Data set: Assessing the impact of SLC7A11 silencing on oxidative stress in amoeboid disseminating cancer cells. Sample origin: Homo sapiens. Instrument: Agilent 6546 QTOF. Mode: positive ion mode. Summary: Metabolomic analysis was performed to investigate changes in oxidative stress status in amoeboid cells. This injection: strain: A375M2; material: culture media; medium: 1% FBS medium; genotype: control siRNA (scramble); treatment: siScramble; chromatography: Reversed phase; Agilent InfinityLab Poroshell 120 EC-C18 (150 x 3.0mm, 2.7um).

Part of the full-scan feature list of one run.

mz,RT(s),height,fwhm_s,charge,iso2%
523.377,7,7.3e3,7,-,-
428.224,8,8.5e3,4,-,-
1052.860,9,2.0e4,6,1,-
574.458,10,2.1e4,5,1,-
288.919,10,1.3e4,3,-,-
104.106,10,5.2e3,4,-,-
122.070,11,1.6e4,4,-,-
282.903,11,1.4e4,3,-,-
412.859,11,5.7e3,5,-,-
480.846,11,5.5e3,4,-,-
339.371,12,1.7e4,6,1,-
328.896,12,1.1e4,5,-,-
599.361,12,8.3e3,7,-,-
355.367,12,6.0e3,4,-,-
140.916,14,2.4e4,7,-,-
110.008,14,2.0e4,7,1,-
143.996,14,1.9e4,7,-,-
344.873,14,1.9e4,5,-,-
162.972,14,1.2e4,6,-,-
128.018,14,1.2e4,6,-,-
474.831,14,1.1e4,4,-,-
170.927,14,6.6e3,6,-,-
125.985,14,6.0e3,7,-,-
186.006,15,1.1e4,16,-,-
126.966,15,6.2e3,15,-,-
1083.765,16,5.9e3,5,-,-
140.001,17,1.2e4,18,-,-
136.930,20,2.1e4,8,-,-
160.180,24,1.7e4,10,-,-
120.935,25,2.2e4,7,-,-
143.153,26,8.1e3,11,-,-
204.887,27,8.3e3,7,-,-
124.086,29,1.3e4,17,-,-
174.877,30,8.4e3,15,-,-
288.840,30,7.5e3,7,-,-
298.868,32,2.1e4,15,-,-
126.935,32,1.6e4,19,-,-
252.863,33,9.5e3,14,-,-
116.088,33,6.5e3,18,-,-
101.949,34,2.5e4,5,-,-
117.930,34,1.9e4,20,-,-
118.946,34,9.0e3,17,-,-
218.888,34,8.0e3,18,-,-
224.884,34,6.0e3,12,-,-
450.807,35,1.0e4,15,-,-
315.859,35,6.2e3,5,-,-
642.731,35,5.7e3,14,-,-
258.880,35,5.5e3,14,-,-
185.892,35,5.2e3,12,-,-
456.825,36,6.1e3,16,-,-
648.749,36,5.2e3,14,-,-
233.890,37,9.4e3,16,-,-
282.891,37,7.9e3,21,-,-
109.942,37,5.7e3,20,-,-
116.940,38,3.2e4,26,-,-
196.915,38,1.5e4,10,-,-
197.923,38,6.4e3,16,-,-
255.943,38,5.5e3,19,-,-
394.849,39,7.1e3,17,-,-
242.915,39,5.4e3,22,-,-
642.737,40,5.2e3,12,-,-
434.842,41,1.4e4,16,-,-
410.815,41,7.9e3,16,-,-
802.732,41,6.9e3,16,-,-
428.826,42,3.4e4,18,-,-
632.786,42,6.9e3,15,-,-
306.889,42,5.7e3,12,-,-
226.896,42,5.4e3,13,-,-
239.965,43,1.3e4,21,-,-
207.922,43,1.1e4,14,-,-
202.923,43,1.1e4,20,-,-
626.767,43,8.8e3,16,-,-
118.085,43,7.0e3,27,-,-
206.928,43,5.6e3,18,-,-
412.860,44,3.6e4,20,1,8
218.938,44,2.2e4,14,-,-
604.788,44,1.2e4,19,-,-
612.781,44,8.1e3,10,-,-
414.838,45,1.7e4,17,-,-
198.917,45,8.4e3,12,-,-
314.877,45,6.9e3,14,-,-
228.922,45,6.0e3,13,-,-
216.920,45,5.3e3,23,-,-
246.933,46,2.1e4,14,-,-
200.928,46,1.2e4,14,-,-
610.804,46,1.1e4,16,-,-
302.890,46,9.7e3,19,-,-
420.854,46,7.6e3,17,-,-
121.050,47,2.7e4,16,1,-
398.872,47,1.8e4,16,-,-
218.909,47,7.2e3,22,-,-
278.905,47,6.5e3,15,-,-
396.827,47,6.1e3,16,-,-
596.815,47,6.0e3,12,-,-
532.436,47,5.6e3,8,1,-
402.857,47,5.4e3,15,-,-
114.090,47,5.2e3,36,-,-
590.800,48,1.6e4,17,1,9
766.764,48,1.1e4,16,-,-
786.765,48,7.1e3,18,-,-
